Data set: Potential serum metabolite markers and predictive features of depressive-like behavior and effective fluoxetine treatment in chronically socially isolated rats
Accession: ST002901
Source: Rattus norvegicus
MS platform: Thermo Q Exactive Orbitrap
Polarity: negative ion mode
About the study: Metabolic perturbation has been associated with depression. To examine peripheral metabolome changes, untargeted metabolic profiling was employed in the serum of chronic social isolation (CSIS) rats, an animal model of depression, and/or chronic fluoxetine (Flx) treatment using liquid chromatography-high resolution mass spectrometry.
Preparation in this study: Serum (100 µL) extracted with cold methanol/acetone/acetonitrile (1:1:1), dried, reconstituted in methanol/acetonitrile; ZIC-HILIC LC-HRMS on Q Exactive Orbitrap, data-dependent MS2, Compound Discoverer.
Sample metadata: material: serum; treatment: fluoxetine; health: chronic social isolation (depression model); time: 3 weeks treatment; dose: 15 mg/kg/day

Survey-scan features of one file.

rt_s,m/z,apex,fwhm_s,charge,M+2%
334,79.9563,1.8e4,43,-,-
334,111.0102,1.5e4,17,-,-
334,120.9979,1.5e4,27,-,-
334,168.8372,1.1e4,47,-,-
338,484.0668,4.6e5,17,1,-
338,230.9972,3.9e5,24,1,4
338,424.1033,3.6e5,17,1,-
338,160.0414,3.3e5,24,-,-
338,261.0073,1.9e5,24,1,-
338,536.2097,1.8e5,14,-,-
338,173.0100,1.5e5,24,1,-
338,583.2554,1.0e5,17,1,-
338,758.3553,9.4e4,14,1,-
338,135.9722,8.3e4,64,-,-
338,246.9918,7.5e4,24,-,-
338,475.0663,7.1e4,14,-,-
338,554.3154,7.1e4,24,1,-
338,152.9987,6.3e4,14,-,-
338,505.0773,3.3e4,14,-,-
338,525.2703,2.1e4,14,-,-
338,80.9753,1.2e4,27,-,-
341,269.0667,3.4e5,20,1,-
341,570.1942,4.5e4,14,-,-
341,332.0624,3.6e4,20,-,-
341,481.0016,3.1e4,14,-,-
341,324.9748,2.8e4,17,-,-
341,159.0337,2.4e4,20,-,-
341,87.0082,2.3e4,27,-,-
341,472.0013,2.0e4,14,-,-
341,79.9569,1.9e4,24,-,-
341,305.0430,1.2e4,20,-,-
345,231.0989,2.8e5,20,1,-
345,473.1809,1.1e5,14,-,-
345,158.0469,1.1e5,24,-,-
345,188.9871,9.8e4,20,-,-
345,533.1444,8.8e4,14,-,-
345,755.2900,6.1e4,17,-,-
345,294.0943,2.2e4,17,-,-
345,200.0395,1.6e4,20,-,-
348,308.1173,3.6e5,17,1,4
348,173.0576,3.3e5,20,-,-
348,389.1203,3.1e5,17,1,5
348,232.9764,3.0e5,17,-,-
348,619.2723,2.0e5,14,1,-
348,282.1346,1.3e5,17,-,-
348,175.0620,1.2e5,17,-,-
348,208.0621,1.2e5,20,-,-
348,206.0828,1.0e5,17,1,-
348,507.1652,9.8e4,14,-,-
348,653.2574,8.6e4,10,-,-
348,807.4325,7.9e4,14,1,-
348,362.1014,7.4e4,17,-,-
348,470.3486,6.8e4,14,-,-
348,502.1567,6.3e4,17,-,-
348,235.0687,5.4e4,14,-,-
348,155.0474,5.3e4,17,-,-
348,236.9715,4.9e4,17,-,-
348,841.4172,4.6e4,14,-,-
348,186.0932,4.5e4,17,-,-
348,157.0377,4.3e4,14,-,-
348,144.0830,4.2e4,17,-,-
348,281.2483,3.0e4,14,-,-
348,263.0229,2.6e4,14,-,-
348,629.2997,2.6e4,10,-,-
348,599.2624,1.9e4,17,-,-
348,133.0150,1.8e4,17,-,-
348,318.0652,1.6e4,14,-,-
348,446.1670,1.5e4,14,-,-
348,774.5392,1.3e4,20,-,-
348,472.3646,1.3e4,14,-,-
348,384.0835,1.2e4,17,-,-
348,127.9406,9.0e3,34,-,-
351,336.1518,1.4e5,17,-,-
351,276.0181,4.9e4,20,-,-
351,166.0155,4.6e4,27,-,-
351,399.1476,3.3e4,13,-,-
351,153.0205,3.3e4,17,-,-
351,364.0170,3.1e4,27,-,-
351,109.0308,3.0e4,20,-,-
351,364.0982,2.4e4,17,-,-
351,164.0728,2.2e4,17,-,-
351,119.0265,1.5e4,44,-,-
351,233.0477,1.4e4,44,-,-
351,209.0131,1.4e4,13,-,-
351,200.9983,1.3e4,24,-,-
351,188.0936,1.2e4,13,-,-
351,232.9319,7.5e3,17,-,-
355,103.0411,2.7e5,41,-,-
355,444.3330,7.1e4,14,-,-
355,292.0860,4.1e4,20,-,-
355,138.0320,3.4e4,40,-,-
355,108.0468,1.9e4,20,-,-
355,175.0338,1.3e4,34,-,-
358,512.2683,4.7e5,13,1,-
358,204.0518,1.2e5,17,-,-
358,185.0574,2.8e4,13,-,-
358,773.5345,2.6e4,17,-,-
358,135.0310,2.3e4,40,-,-
358,219.0322,2.0e4,47,-,-
358,68.9958,9.5e3,13,-,-
361,144.0466,3.7e5,17,-,-
361,188.0361,3.4e5,17,-,-
361,280.0785,1.3e5,17,-,-
361,89.0468,5.2e4,23,-,-
361,805.4169,5.0e4,10,-,-
361,137.0368,4.9e4,17,-,-
361,747.5184,3.1e4,20,1,-
361,205.0365,3.1e4,20,-,-
361,253.0599,2.9e4,17,-,-
361,315.0831,2.7e4,13,-,-
361,190.0729,2.4e4,24,-,-
361,261.0727,2.2e4,30,-,-
361,745.5040,2.2e4,13,-,-
361,393.1151,2.1e4,17,-,-
361,89.0382,1.6e4,37,-,-
361,175.0175,1.4e4,41,-,-
361,80.9753,1.0e4,30,-,-
361,77.0158,8.0e3,27,-,-
361,127.0412,7.6e3,23,-,-
365,301.0564,3.1e5,27,1,-
365,510.2302,2.7e5,13,1,-
365,473.1453,2.1e5,13,-,-
365,468.1720,1.8e5,20,1,-
365,152.1092,1.5e5,17,1,-
365,115.0778,1.3e5,17,-,-
365,594.2044,8.4e4,20,1,-
365,481.1827,7.8e4,13,-,-
365,607.2696,6.5e4,23,-,-
365,253.0354,4.4e4,37,-,-
365,412.1825,4.2e4,17,-,-
365,391.0884,4.2e4,20,-,-
365,456.0413,4.1e4,20,-,-
365,110.0988,3.6e4,17,-,-
365,360.1278,3.3e4,23,-,-
365,392.0657,3.3e4,23,-,-
365,173.0939,3.2e4,17,-,-
365,406.1525,3.1e4,20,-,-
365,134.0988,3.1e4,17,-,-
365,194.1192,3.0e4,17,-,-
365,199.0731,2.6e4,23,-,-
365,61.9863,2.5e4,54,-,-
365,181.0185,2.4e4,20,-,-
365,294.1558,1.9e4,20,-,-
365,170.1196,1.5e4,37,-,-
365,410.1650,1.5e4,30,-,-
365,346.1674,1.3e4,17,-,-
365,109.0421,1.2e4,37,-,-
365,126.9396,8.4e3,23,-,-
368,234.0081,4.3e5,13,1,-
368,280.0860,4.0e5,13,-,-
368,248.1505,3.7e5,20,1,-
368,328.1169,3.5e5,20,1,28
368,89.0224,2.8e5,27,-,-
368,299.1573,2.3e5,20,1,-
368,447.1343,1.4e5,13,1,-
368,592.3048,8.7e4,17,-,-
368,377.1177,7.8e4,23,1,-
368,398.1668,7.0e4,20,1,-
368,362.1531,6.5e4,20,-,-
368,393.0367,6.2e4,17,-,-
368,390.1577,6.1e4,20,-,-
368,140.1094,5.6e4,17,-,-
368,510.2524,5.4e4,17,-,-
368,130.0885,4.6e4,20,-,-
368,89.0341,4.5e4,40,-,-
368,454.0449,4.2e4,17,-,-
368,179.1159,4.1e4,17,-,-
368,350.1279,4.1e4,20,-,-
368,375.1134,3.7e4,13,-,-
368,740.2824,3.3e4,13,-,-
368,236.0602,2.1e4,23,-,-
368,254.1644,2.1e4,27,-,-
368,416.1234,2.0e4,23,-,-
368,230.1401,1.9e4,17,-,-
368,593.2741,1.8e4,13,-,-
368,433.0683,1.8e4,13,-,-
368,382.1723,1.7e4,17,-,-
368,352.1434,1.6e4,17,-,-
368,158.0105,1.6e4,17,-,-
368,73.0366,1.5e4,13,-,-
368,472.2033,1.5e4,20,-,-
368,723.4977,1.4e4,20,-,-
368,389.1608,1.3e4,27,-,-
368,155.9531,1.2e4,74,-,-
368,358.1620,1.1e4,13,-,-
368,173.9634,1.1e4,57,-,-
368,475.1890,1.1e4,17,-,-
368,195.0339,1.0e4,30,-,-
371,246.9920,1.9e5,13,-,-
371,450.1733,7.9e4,17,-,-
371,89.0474,6.1e4,77,-,-
371,350.0989,2.7e4,27,-,-
371,472.0782,1.9e4,47,-,-
371,221.0127,1.6e4,37,-,-
371,270.0464,1.3e4,20,-,-
371,514.2137,1.1e4,13,-,-
371,89.0414,1.0e4,81,-,-
371,352.0959,1.0e4,34,-,-
371,420.1689,9.0e3,20,-,-
375,221.0672,1.3e5,20,1,-
